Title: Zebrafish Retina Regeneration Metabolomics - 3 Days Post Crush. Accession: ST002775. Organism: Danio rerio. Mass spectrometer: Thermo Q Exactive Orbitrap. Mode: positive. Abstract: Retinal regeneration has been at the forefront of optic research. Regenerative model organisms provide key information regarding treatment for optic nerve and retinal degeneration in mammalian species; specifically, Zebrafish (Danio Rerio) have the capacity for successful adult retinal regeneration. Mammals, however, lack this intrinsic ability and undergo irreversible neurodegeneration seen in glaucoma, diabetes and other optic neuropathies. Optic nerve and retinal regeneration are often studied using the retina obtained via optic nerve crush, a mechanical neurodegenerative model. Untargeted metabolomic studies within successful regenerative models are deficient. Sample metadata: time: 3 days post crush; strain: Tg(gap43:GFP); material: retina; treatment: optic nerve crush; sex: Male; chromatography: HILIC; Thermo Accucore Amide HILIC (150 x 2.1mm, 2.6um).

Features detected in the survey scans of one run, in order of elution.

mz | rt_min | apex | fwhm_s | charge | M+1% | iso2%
272.171 | 7.93 | 2.4e5 | 8 | - | - | -
396.986 | 7.93 | 1.7e5 | 5 | - | - | -
429.124 | 7.93 | 1.6e5 | 6 | - | - | -
211.940 | 7.93 | 1.5e5 | 16 | - | - | -
333.167 | 7.95 | 1.3e6 | 6 | 1 | 16 | -
191.139 | 7.95 | 1.3e6 | 7 | 1 | 9 | -
84.081 | 7.95 | 9.2e5 | 8 | - | - | -
129.102 | 7.95 | 7.0e5 | 6 | - | - | -
273.119 | 7.95 | 2.7e5 | 7 | - | - | -
148.110 | 7.95 | 2.5e5 | 6 | - | - | -
233.149 | 7.95 | 2.5e5 | 15 | - | - | -
219.134 | 7.95 | 2.5e5 | 6 | - | - | -
103.956 | 7.95 | 2.4e5 | 53 | - | - | -
491.253 | 7.95 | 2.2e5 | 4 | - | - | -
247.037 | 7.95 | 2.0e5 | 7 | - | - | -
320.991 | 7.95 | 1.6e5 | 6 | - | - | -
686.098 | 7.95 | 1.6e5 | 5 | - | - | -
162.132 | 7.97 | 2.9e6 | 8 | 1 | 2 | -
664.116 | 7.97 | 1.5e6 | 7 | 1 | 26 | -
235.165 | 7.97 | 9.4e5 | 6 | 1 | 8 | -
123.055 | 7.97 | 5.0e5 | 23 | - | - | -
193.930 | 7.97 | 4.6e5 | 14 | - | - | -
332.095 | 7.97 | 3.6e5 | 14 | - | - | -
332.562 | 7.97 | 3.4e5 | 7 | 2 | 28 | -
538.153 | 7.97 | 3.0e5 | 4 | - | - | -
180.990 | 7.97 | 1.6e5 | 15 | - | - | -
144.102 | 7.98 | 3.4e6 | 6 | 1 | 8 | -
115.087 | 7.98 | 1.8e6 | 6 | 1 | 5 | -
279.127 | 7.98 | 1.6e6 | 13 | 1 | 16 | -
127.039 | 7.98 | 7.7e5 | 17 | - | - | -
243.026 | 7.98 | 5.6e5 | 14 | - | - | -
113.964 | 7.98 | 3.3e5 | 16 | - | - | -
147.110 | 7.98 | 1.6e5 | 9 | - | - | -
182.985 | 8.00 | 1.8e6 | 17 | 1 | 6 | -
140.067 | 8.00 | 1.8e6 | 9 | - | - | -
227.114 | 8.00 | 1.1e6 | 5 | 1 | 10 | -
285.119 | 8.00 | 1.1e6 | 5 | 1 | 13 | -
159.969 | 8.00 | 1.0e6 | 16 | - | - | -
207.005 | 8.00 | 3.8e5 | 13 | - | - | -
139.963 | 8.00 | 2.5e5 | 18 | - | - | -
140.569 | 8.00 | 2.1e5 | 9 | - | - | -
109.029 | 8.00 | 1.8e5 | 19 | - | - | -
204.087 | 8.02 | 3.1e6 | 5 | 1 | 9 | -
608.088 | 8.02 | 1.4e6 | 5 | 1 | 17 | -
138.055 | 8.02 | 9.5e5 | 4 | - | - | -
225.016 | 8.02 | 6.8e5 | 15 | - | - | -
730.237 | 8.02 | 4.6e5 | 4 | - | - | -
630.070 | 8.02 | 4.0e5 | 4 | - | - | -
168.066 | 8.02 | 4.0e5 | 4 | - | - | -
754.194 | 8.02 | 2.4e5 | 4 | - | - | -
263.160 | 8.02 | 2.3e5 | 10 | - | - | -
93.045 | 8.02 | 2.2e5 | 7 | - | - | -
213.098 | 8.02 | 2.2e5 | 7 | - | - | -
405.009 | 8.02 | 2.1e5 | 4 | - | - | -
186.076 | 8.04 | 1.2e6 | 5 | - | - | -
144.066 | 8.04 | 3.2e5 | 8 | - | - | -
763.158 | 8.04 | 1.5e5 | 5 | - | - | -
82.053 | 8.05 | 1.1e6 | 5 | - | - | -
81.045 | 8.05 | 3.3e5 | 5 | - | - | -
256.001 | 8.05 | 3.0e5 | 10 | - | - | -
307.973 | 8.05 | 2.4e5 | 9 | - | - | -
156.096 | 8.05 | 2.2e5 | 10 | - | - | -
186.981 | 8.05 | 1.9e5 | 10 | - | - | -
217.141 | 8.05 | 1.8e5 | 7 | - | - | -
156.059 | 8.05 | 1.7e5 | 6 | - | - | -
276.166 | 8.07 | 9.3e5 | 7 | 1 | 13 | -
184.986 | 8.07 | 3.8e5 | 17 | - | - | -
143.959 | 8.07 | 3.3e5 | 19 | - | - | -
365.065 | 8.07 | 2.5e5 | 8 | - | - | -
83.061 | 8.09 | 5.3e5 | 25 | - | - | -
200.032 | 8.09 | 4.5e5 | 15 | - | - | -
156.025 | 8.09 | 4.0e5 | 13 | - | - | -
265.056 | 8.11 | 1.1e6 | 20 | - | - | -
186.016 | 8.11 | 7.4e5 | 10 | - | - | -
251.040 | 8.11 | 7.4e5 | 10 | - | - | -
156.097 | 8.11 | 4.0e5 | 14 | - | - | -
471.125 | 8.11 | 3.0e5 | 7 | - | - | -
156.069 | 8.11 | 2.9e5 | 10 | - | - | -
485.140 | 8.11 | 2.3e5 | 7 | - | - | -
156.054 | 8.11 | 2.1e5 | 24 | - | - | -
157.077 | 8.11 | 2.0e5 | 26 | - | - | -
142.026 | 8.12 | 1.7e6 | 24 | - | - | -
387.719 | 8.12 | 6.7e5 | 10 | - | - | -
373.068 | 8.12 | 5.1e5 | 9 | - | - | -
200.041 | 8.12 | 4.4e5 | 7 | - | - | -
284.135 | 8.12 | 3.6e5 | 5 | - | - | -
493.107 | 8.12 | 2.4e5 | 4 | - | - | -
375.066 | 8.12 | 2.1e5 | 10 | - | - | -
244.165 | 8.12 | 2.1e5 | 5 | - | - | -
82.053 | 8.14 | 1.3e6 | 17 | 1 | 6 | -
219.134 | 8.14 | 7.3e5 | 6 | - | - | -
140.067 | 8.14 | 7.2e5 | 13 | - | - | -
81.045 | 8.14 | 5.1e5 | 20 | - | - | -
111.069 | 8.14 | 5.0e5 | 25 | - | - | -
333.188 | 8.14 | 4.8e5 | 3 | - | - | -
689.211 | 8.14 | 4.6e5 | 7 | - | - | -
258.002 | 8.14 | 2.8e5 | 24 | - | - | -
337.144 | 8.16 | 1.0e6 | 9 | 1 | 16 | -
684.255 | 8.16 | 3.2e5 | 5 | - | - | -
398.143 | 8.16 | 2.3e5 | 15 | - | - | -
